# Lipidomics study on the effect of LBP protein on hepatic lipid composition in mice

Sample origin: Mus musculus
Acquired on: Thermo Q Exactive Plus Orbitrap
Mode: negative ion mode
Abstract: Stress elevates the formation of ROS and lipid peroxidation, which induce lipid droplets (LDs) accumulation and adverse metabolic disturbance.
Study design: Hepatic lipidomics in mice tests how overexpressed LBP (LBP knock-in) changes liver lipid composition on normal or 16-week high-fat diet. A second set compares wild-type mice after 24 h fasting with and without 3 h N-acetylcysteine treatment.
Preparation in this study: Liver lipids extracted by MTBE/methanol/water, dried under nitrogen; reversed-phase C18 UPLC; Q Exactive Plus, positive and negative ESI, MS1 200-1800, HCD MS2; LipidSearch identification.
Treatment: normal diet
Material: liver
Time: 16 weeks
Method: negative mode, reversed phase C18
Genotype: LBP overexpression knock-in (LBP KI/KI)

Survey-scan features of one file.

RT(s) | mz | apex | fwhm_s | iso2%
51 | 262.767 | 4.9e5 | 5 | -
53 | 257.817 | 2.2e6 | 4 | -
53 | 255.820 | 2.2e6 | 4 | -
53 | 221.841 | 6.7e5 | 5 | -
53 | 243.935 | 4.1e5 | 5 | -
53 | 252.776 | 4.0e5 | 5 | -
54 | 207.835 | 1.5e6 | 5 | -
54 | 205.838 | 1.3e6 | 5 | -
54 | 594.238 | 6.0e5 | 6 | -
54 | 264.039 | 4.2e5 | 5 | -
55 | 271.002 | 8.7e6 | 7 | 7
55 | 392.086 | 4.7e6 | 6 | -
55 | 466.120 | 4.2e6 | 6 | -
55 | 377.083 | 3.8e6 | 6 | 31
55 | 408.080 | 1.9e6 | 4 | -
55 | 249.020 | 1.1e6 | 6 | -
55 | 321.042 | 1.1e6 | 6 | -
55 | 433.972 | 8.7e5 | 7 | -
55 | 417.998 | 8.4e5 | 5 | -
55 | 370.972 | 7.0e5 | 6 | -
55 | 337.042 | 6.8e5 | 6 | -
55 | 580.968 | 6.5e5 | 3 | -
55 | 231.930 | 6.1e5 | 5 | -
55 | 300.037 | 5.6e5 | 6 | -
55 | 383.112 | 5.1e5 | 12 | -
55 | 341.082 | 5.1e5 | 8 | -
55 | 325.105 | 4.8e5 | 6 | -
55 | 286.058 | 4.7e5 | 8 | -
56 | 279.037 | 5.4e7 | 6 | 32
56 | 226.994 | 1.6e7 | 6 | 31
56 | 512.265 | 1.2e7 | 7 | -
56 | 283.066 | 7.3e6 | 7 | -
56 | 286.976 | 4.3e6 | 7 | -
56 | 245.041 | 3.9e6 | 7 | -
56 | 303.048 | 3.6e6 | 6 | 31
56 | 201.800 | 2.6e6 | 6 | -
56 | 666.314 | 1.3e6 | 4 | -
56 | 306.056 | 1.1e6 | 4 | -
56 | 228.049 | 8.9e5 | 8 | -
56 | 247.038 | 8.9e5 | 6 | -
56 | 282.082 | 6.8e5 | 8 | -
56 | 377.068 | 6.1e5 | 6 | -
56 | 247.057 | 5.9e5 | 4 | -
56 | 414.067 | 5.9e5 | 10 | -
56 | 352.119 | 5.7e5 | 6 | -
56 | 288.973 | 5.6e5 | 7 | -
56 | 309.111 | 5.6e5 | 8 | -
56 | 217.046 | 5.2e5 | 6 | -
56 | 217.081 | 4.5e5 | 6 | -
56 | 596.942 | 4.1e5 | 6 | -
56 | 268.068 | 4.0e5 | 7 | -
57 | 514.281 | 1.1e8 | 8 | 4
57 | 267.072 | 5.0e7 | 7 | 1
57 | 215.031 | 2.9e7 | 7 | 34
57 | 368.074 | 1.4e7 | 6 | 4
57 | 256.057 | 1.4e7 | 6 | 33
57 | 218.101 | 5.0e6 | 6 | -
57 | 303.919 | 5.0e6 | 3 | -
57 | 339.895 | 3.8e6 | 3 | -
57 | 305.916 | 3.4e6 | 3 | -
57 | 341.892 | 2.7e6 | 4 | -
57 | 208.984 | 2.5e6 | 4 | -
57 | 639.296 | 2.4e6 | 7 | -
57 | 269.041 | 2.2e6 | 6 | -
57 | 677.251 | 1.1e6 | 7 | -
57 | 496.271 | 9.7e5 | 8 | -
57 | 661.278 | 9.6e5 | 8 | -
57 | 430.041 | 7.3e5 | 8 | -
57 | 302.064 | 6.9e5 | 7 | -
57 | 572.240 | 6.8e5 | 8 | -
57 | 387.112 | 5.1e5 | 10 | -
57 | 325.030 | 4.5e5 | 8 | -
58 | 243.060 | 2.0e7 | 10 | 2
58 | 357.053 | 6.5e6 | 4 | -
58 | 598.243 | 3.4e6 | 9 | -
58 | 582.269 | 3.4e6 | 6 | -
58 | 293.047 | 2.6e6 | 5 | -
58 | 305.010 | 2.4e6 | 4 | -
58 | 345.095 | 2.2e6 | 7 | -
58 | 347.057 | 1.6e6 | 4 | -
58 | 517.280 | 1.4e6 | 7 | -
58 | 298.021 | 1.1e6 | 6 | -
58 | 210.981 | 9.2e5 | 4 | -
58 | 1029.570 | 8.3e5 | 4 | -
58 | 531.296 | 7.5e5 | 7 | -
58 | 588.214 | 6.8e5 | 6 | -
58 | 302.099 | 4.4e5 | 9 | -
58 | 242.077 | 4.4e5 | 10 | -
59 | 367.103 | 1.1e7 | 5 | -
59 | 498.286 | 9.4e6 | 12 | 4
59 | 277.072 | 3.9e6 | 9 | -
59 | 289.066 | 3.4e6 | 6 | -
59 | 366.106 | 3.2e6 | 5 | -
59 | 304.069 | 2.0e6 | 5 | -
59 | 351.033 | 1.3e6 | 8 | -
59 | 279.087 | 1.2e6 | 6 | -
59 | 344.133 | 8.8e5 | 5 | -
59 | 337.093 | 8.3e5 | 4 | -
59 | 308.097 | 7.1e5 | 6 | -
59 | 362.118 | 5.2e5 | 4 | -
